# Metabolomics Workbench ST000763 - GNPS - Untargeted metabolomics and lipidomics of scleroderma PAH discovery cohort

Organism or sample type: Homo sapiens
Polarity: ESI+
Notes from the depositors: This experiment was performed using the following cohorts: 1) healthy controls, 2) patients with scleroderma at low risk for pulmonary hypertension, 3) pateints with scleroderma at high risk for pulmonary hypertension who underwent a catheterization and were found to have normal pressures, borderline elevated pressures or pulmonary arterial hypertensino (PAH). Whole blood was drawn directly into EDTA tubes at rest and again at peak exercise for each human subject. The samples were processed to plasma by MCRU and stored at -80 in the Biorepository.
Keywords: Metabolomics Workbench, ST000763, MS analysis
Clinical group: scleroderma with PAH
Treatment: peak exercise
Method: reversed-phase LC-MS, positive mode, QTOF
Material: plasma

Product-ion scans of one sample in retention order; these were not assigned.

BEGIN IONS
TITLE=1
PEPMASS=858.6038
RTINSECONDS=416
184.073 18
602.312 2
630.539 3
653.549 4
675.529 20
675.588 6
770.596 3
771.619 41
775.616 3
785.515 4
798.476 2
799.492 7
799.520 28
799.584 2
800.613 100
813.639 3
814.626 5
840.576 3
END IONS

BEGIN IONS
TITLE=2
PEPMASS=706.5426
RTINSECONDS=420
81.069 1
119.085 1
131.085 1
145.095 1
157.099 1
171.119 1
184.071 8
199.152 1
203.175 1
227.181 1
255.229 2
269.224 1
283.261 3
283.273 1
287.249 1
311.240 1
311.296 1
359.246 1
361.276 13
385.275 13
387.281 1
549.310 1
565.516 22
591.538 3
591.581 2
650.536 1
661.414 1
661.444 6
671.467 1
671.490 1
671.511 2
671.597 1
689.508 5
689.541 3
704.354 1
706.540 100
END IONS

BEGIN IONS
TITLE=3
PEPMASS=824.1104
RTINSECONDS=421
125.000 3
184.072 100
185.076 12
186.074 3
651.535 4
765.620 3
775.522 3
776.528 3
794.601 8
808.571 4
812.621 31
813.621 32
824.102 29
END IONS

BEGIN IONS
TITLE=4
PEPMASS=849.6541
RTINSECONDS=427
184.073 16
762.599 72
791.625 4
849.651 100
END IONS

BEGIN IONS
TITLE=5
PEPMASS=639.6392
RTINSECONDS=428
88.114 39
264.266 4
282.280 1
510.190 1
516.502 1
534.526 14
552.534 8
622.311 5
639.637 100
END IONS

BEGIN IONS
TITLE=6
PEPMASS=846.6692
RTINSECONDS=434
184.073 22
788.615 100
END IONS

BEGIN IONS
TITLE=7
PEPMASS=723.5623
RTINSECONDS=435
580.536 22
581.539 20
582.541 100
723.559 85
END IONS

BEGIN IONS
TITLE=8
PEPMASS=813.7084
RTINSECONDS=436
125.000 3
184.073 100
185.076 43
186.077 17
795.661 12
811.071 5
END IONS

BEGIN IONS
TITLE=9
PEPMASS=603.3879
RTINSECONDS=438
88.112 100
89.119 9
279.112 13
585.570 48
END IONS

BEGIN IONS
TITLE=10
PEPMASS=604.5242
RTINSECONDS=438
88.114 38
89.114 15
193.035 9
214.156 7
215.136 7
215.150 3
223.054 32
225.070 10
243.162 4
250.254 7
263.173 7
271.192 4
271.202 11
279.109 37
297.120 24
335.177 100
343.085 17
399.138 27
493.171 5
493.198 20
527.319 21
549.246 16
586.550 53
586.575 39
END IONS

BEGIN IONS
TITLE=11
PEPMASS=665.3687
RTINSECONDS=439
159.078 7
177.089 4
215.081 3
215.144 11
219.175 4
223.051 3
233.155 3
241.056 3
245.094 6
259.077 5
271.198 4
271.212 6
279.117 8
297.119 6
301.162 3
315.134 10
335.173 6
353.183 3
361.096 8
417.149 4
417.174 3
483.358 3
485.279 5
511.197 15
549.241 7
566.536 5
567.258 49
605.309 33
623.325 100
630.535 13
647.573 4
647.608 3
648.433 9
648.518 3
648.551 9
665.373 45
END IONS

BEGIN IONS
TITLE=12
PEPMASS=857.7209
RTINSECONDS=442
184.074 15
799.665 100
857.714 25
END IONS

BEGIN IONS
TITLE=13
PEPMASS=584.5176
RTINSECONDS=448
285.243 8
311.259 9
313.274 14
339.290 8
549.487 100
567.493 3
584.524 24
END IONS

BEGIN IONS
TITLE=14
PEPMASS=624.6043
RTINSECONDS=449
59.064 8
88.112 4
236.234 4
328.286 3
351.270 1
491.386 3
523.473 2
566.548 1
571.584 3
624.604 100
END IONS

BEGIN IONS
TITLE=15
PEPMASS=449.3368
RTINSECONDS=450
59.063 65
162.949 2
350.340 1
410.301 2
419.312 19
419.811 2
449.337 100
END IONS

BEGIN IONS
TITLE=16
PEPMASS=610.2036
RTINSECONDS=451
147.066 4
221.086 13
263.237 2
266.999 13
281.050 16
311.258 38
313.275 30
326.967 4
337.274 27
339.290 42
355.070 75
400.985 8
415.038 6
489.053 4
575.503 100
577.125 3
593.509 10
END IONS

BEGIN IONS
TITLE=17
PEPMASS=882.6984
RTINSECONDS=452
184.073 11
797.607 4
797.633 4
797.664 2
822.655 16
823.624 4
824.649 100
830.634 3
836.675 3
882.694 26
END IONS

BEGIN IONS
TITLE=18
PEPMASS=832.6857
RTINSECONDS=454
170.128 2
184.072 17
670.633 4
773.515 3
774.632 100
END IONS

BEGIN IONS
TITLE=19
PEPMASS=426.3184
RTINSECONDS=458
79.060 1
95.087 1
118.924 2
162.947 14
184.076 2
222.021 4
264.268 13
285.198 1
288.931 2
382.175 1
417.311 13
426.319 100
END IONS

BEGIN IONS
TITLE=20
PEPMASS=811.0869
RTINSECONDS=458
184.071 4
626.575 6
626.611 5
627.585 52
628.597 3
750.555 4
750.579 8
751.576 100
END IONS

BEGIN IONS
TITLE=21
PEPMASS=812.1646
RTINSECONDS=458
184.074 56
185.076 2
626.583 3
626.609 3
627.550 3
627.588 7
628.590 9
629.547 3
652.603 10
653.604 8
750.575 19
751.571 12
751.600 6
752.582 22
753.596 5
776.552 3
776.577 3
776.597 15
777.601 11
787.667 68
788.668 66
789.668 3
809.646 100
810.035 4
810.654 80
812.160 53
END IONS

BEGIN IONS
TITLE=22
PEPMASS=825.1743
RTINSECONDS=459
124.999 3
184.073 100
185.076 7
652.602 4
653.606 4
766.541 6
776.590 10
777.593 5
813.683 33
814.685 32
END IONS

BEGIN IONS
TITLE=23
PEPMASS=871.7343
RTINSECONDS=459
184.073 14
813.681 100
871.733 19
END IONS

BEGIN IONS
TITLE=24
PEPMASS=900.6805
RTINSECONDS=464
184.073 14
813.681 51
841.591 2
842.656 16
900.681 100
END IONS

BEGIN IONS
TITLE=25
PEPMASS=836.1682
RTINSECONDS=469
146.982 2
652.596 66
653.599 15
776.588 100
777.594 30
833.009 3
836.163 19
END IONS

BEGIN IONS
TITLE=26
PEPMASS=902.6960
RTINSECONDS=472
184.073 10
801.684 13
802.689 1
815.692 2
823.663 1
844.671 4
899.830 1
902.694 100
END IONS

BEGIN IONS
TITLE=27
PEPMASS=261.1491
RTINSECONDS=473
54.988 10
88.113 12
98.976 100
99.982 18
102.132 9
140.000 80
141.007 21
158.995 22
159.033 30
160.000 17
160.034 6
201.052 6
201.063 9
END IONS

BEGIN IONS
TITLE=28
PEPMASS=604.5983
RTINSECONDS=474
88.110 1
89.065 1
133.083 2
151.095 2
177.112 1
177.136 1
195.122 10
236.240 5
252.269 1
263.165 2
264.268 14
282.284 1
391.340 2
475.230 1
563.418 5
563.456 2
574.615 1
586.599 8
604.591 100
END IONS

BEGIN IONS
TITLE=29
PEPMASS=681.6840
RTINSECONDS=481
59.063 14
60.066 2
60.084 3
88.113 13
340.298 4
439.207 2
495.259 4
496.268 10
551.305 9
552.336 19
558.563 2
576.545 2
576.577 5
594.589 3
603.609 4
604.551 2
604.590 3
607.379 6
608.386 25
664.456 100
681.682 29
END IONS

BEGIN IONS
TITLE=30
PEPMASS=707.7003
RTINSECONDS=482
88.113 20
262.249 2
317.206 1
413.272 1
584.578 1
602.588 12
620.589 4
620.610 2
690.579 3
690.666 1
707.698 100
END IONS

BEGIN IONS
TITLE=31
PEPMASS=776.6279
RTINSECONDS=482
88.113 4
184.073 100
385.000 5
385.265 6
392.284 14
445.197 8
477.356 6
479.378 8
579.531 89
716.460 32
716.504 6
720.559 58
741.688 4
759.520 5
759.620 7
759.720 7
774.221 9
END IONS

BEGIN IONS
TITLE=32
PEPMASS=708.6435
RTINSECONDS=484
88.114 100
89.118 8
262.254 3
263.246 4
551.324 2
551.349 2
593.519 2
593.557 4
602.582 6
603.591 30
621.550 2
621.596 17
663.461 3
667.241 8
690.513 5
690.539 4
END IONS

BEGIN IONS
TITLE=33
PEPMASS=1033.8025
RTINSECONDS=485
413.266 34
414.277 2
642.576 26
643.522 99
643.575 38
837.670 5
1033.813 100
END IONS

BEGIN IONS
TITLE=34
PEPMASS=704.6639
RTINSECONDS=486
59.063 14
184.070 23
185.075 3
264.272 3
628.607 5
704.663 100
END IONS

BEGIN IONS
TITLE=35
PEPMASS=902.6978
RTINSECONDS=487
184.073 12
815.698 39
843.607 2
844.676 6
902.694 100
END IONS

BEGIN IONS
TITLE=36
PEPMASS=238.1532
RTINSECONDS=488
57.069 4
84.081 96
87.040 4
88.114 44
99.984 9
101.061 5
109.047 19
112.045 5
112.053 20
113.065 15
127.083 26
136.054 38
137.038 24
137.070 52
146.094 6
154.097 12
155.080 61
179.150 25
193.160 52
196.111 59
196.133 26
196.147 100
196.918 26
203.089 13
203.129 20
221.111 21
221.146 97
END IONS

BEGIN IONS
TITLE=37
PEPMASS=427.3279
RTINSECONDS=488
67.061 1
86.100 1
88.119 2
89.115 2
102.130 1
118.919 1
136.933 2
139.113 1
162.950 12
185.121 6
203.135 2
222.017 2
264.269 6
295.210 1
308.212 2
376.382 1
376.401 2
397.791 1
418.322 16
418.823 1
427.326 100
END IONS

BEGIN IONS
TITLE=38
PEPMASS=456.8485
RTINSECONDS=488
118.920 2
162.948 9
222.019 2
264.267 13
418.321 26
427.323 100
427.825 17
456.852 3
END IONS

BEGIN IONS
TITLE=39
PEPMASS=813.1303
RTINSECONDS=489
124.997 9
184.074 100
650.639 7
809.646 23
813.133 31
END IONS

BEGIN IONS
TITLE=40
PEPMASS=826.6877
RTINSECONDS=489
184.073 19
654.617 9
778.608 20
815.696 100
816.698 2
END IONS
